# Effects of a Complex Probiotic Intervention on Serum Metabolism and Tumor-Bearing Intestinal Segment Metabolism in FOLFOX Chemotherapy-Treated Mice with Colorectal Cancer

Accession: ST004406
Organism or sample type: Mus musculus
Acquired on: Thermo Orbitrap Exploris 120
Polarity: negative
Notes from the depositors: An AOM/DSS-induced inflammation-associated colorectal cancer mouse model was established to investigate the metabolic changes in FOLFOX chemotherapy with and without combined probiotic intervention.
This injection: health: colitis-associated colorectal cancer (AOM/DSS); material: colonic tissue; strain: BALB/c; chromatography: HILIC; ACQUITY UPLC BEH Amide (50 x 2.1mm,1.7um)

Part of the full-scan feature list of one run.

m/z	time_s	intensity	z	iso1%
606.288	144	5.2e5	1	29
622.265	144	3.5e5	-	-
423.172	144	3.2e5	-	-
395.032	144	3.1e5	-	-
249.054	144	3.0e5	-	-
631.257	144	3.0e5	-	-
349.099	144	2.8e5	-	-
360.176	144	2.7e5	-	-
272.033	144	2.3e5	-	-
256.093	144	1.9e5	-	-
644.256	144	1.8e5	-	-
319.088	144	1.6e5	-	-
302.171	144	1.5e5	-	-
256.235	145	9.7e5	-	-
183.015	145	8.5e5	-	-
518.227	145	6.5e5	-	-
581.222	145	6.3e5	-	-
647.231	145	4.3e5	-	-
379.146	145	4.0e5	-	-
316.150	145	3.4e5	-	-
167.020	145	2.4e5	-	-
464.198	145	1.8e5	-	-
510.282	146	6.2e5	1	26
203.999	146	3.2e5	-	-
283.028	146	3.0e5	1	20
299.005	146	2.4e5	-	-
236.991	146	1.8e5	-	-
219.977	146	5.2e5	-	-
215.082	146	2.6e5	-	-
264.083	146	1.8e5	-	-
266.084	147	1.3e6	-	-
263.110	147	6.1e5	-	-
681.321	147	5.8e5	-	-
201.087	147	5.6e5	-	-
684.296	147	3.9e5	-	-
697.295	147	3.1e5	-	-
203.089	147	2.1e5	-	-
434.188	147	2.1e5	-	-
173.092	147	2.0e5	-	-
239.066	147	1.9e5	-	-
371.192	147	1.6e5	-	-
327.216	148	1.3e6	1	17
329.232	148	6.3e5	1	23
75.008	148	6.0e5	-	-
404.061	148	2.7e5	-	-
300.038	148	2.6e5	-	-
388.085	148	2.4e5	-	-
325.034	148	2.0e5	-	-
246.074	148	1.9e6	1	11
147.045	148	1.7e6	1	10
201.124	148	1.2e6	-	-
306.082	148	1.1e6	1	26
262.048	148	9.2e5	1	12
322.060	148	8.7e5	-	-
351.131	148	6.0e5	-	-
249.048	148	5.9e5	-	-
411.139	148	5.1e5	-	-
367.105	148	4.1e5	-	-
286.002	148	3.5e5	-	-
427.118	148	2.8e5	-	-
204.063	148	2.8e5	-	-
385.160	148	2.8e5	-	-
309.057	148	2.5e5	-	-
390.212	148	1.7e5	-	-
265.022	148	1.7e5	-	-
486.180	148	1.7e5	-	-
199.072	148	1.6e5	-	-
165.068	148	1.6e5	-	-
361.135	148	1.5e5	-	-
565.174	149	1.8e6	-	-
364.086	149	1.5e6	1	14
601.150	149	1.3e6	1	24
367.060	149	1.2e6	-	-
380.060	149	1.0e6	-	-
469.143	149	7.4e5	-	-
587.156	149	5.9e5	-	-
383.034	149	5.8e5	-	-
447.162	149	5.4e5	-	-
485.117	149	4.0e5	-	-
318.060	149	3.1e5	-	-
462.063	149	3.1e5	-	-
446.089	149	2.4e5	-	-
440.072	149	2.2e5	-	-
529.152	149	2.2e5	-	-
465.038	149	1.6e5	-	-
436.086	150	1.2e6	1	20
719.177	150	4.2e5	-	-
116.035	150	3.6e5	-	-
458.067	150	2.7e5	-	-
474.042	150	1.8e5	-	-
245.038	150	1.8e5	-	-
340.042	150	1.6e5	-	-
102.027	150	3.3e5	-	-
317.147	150	2.9e5	-	-
435.160	150	2.2e5	-	-
615.334	150	2.2e5	-	-
199.037	150	2.2e5	-	-
125.900	150	2.1e5	-	-
251.074	150	2.0e5	-	-
256.019	150	1.9e5	-	-
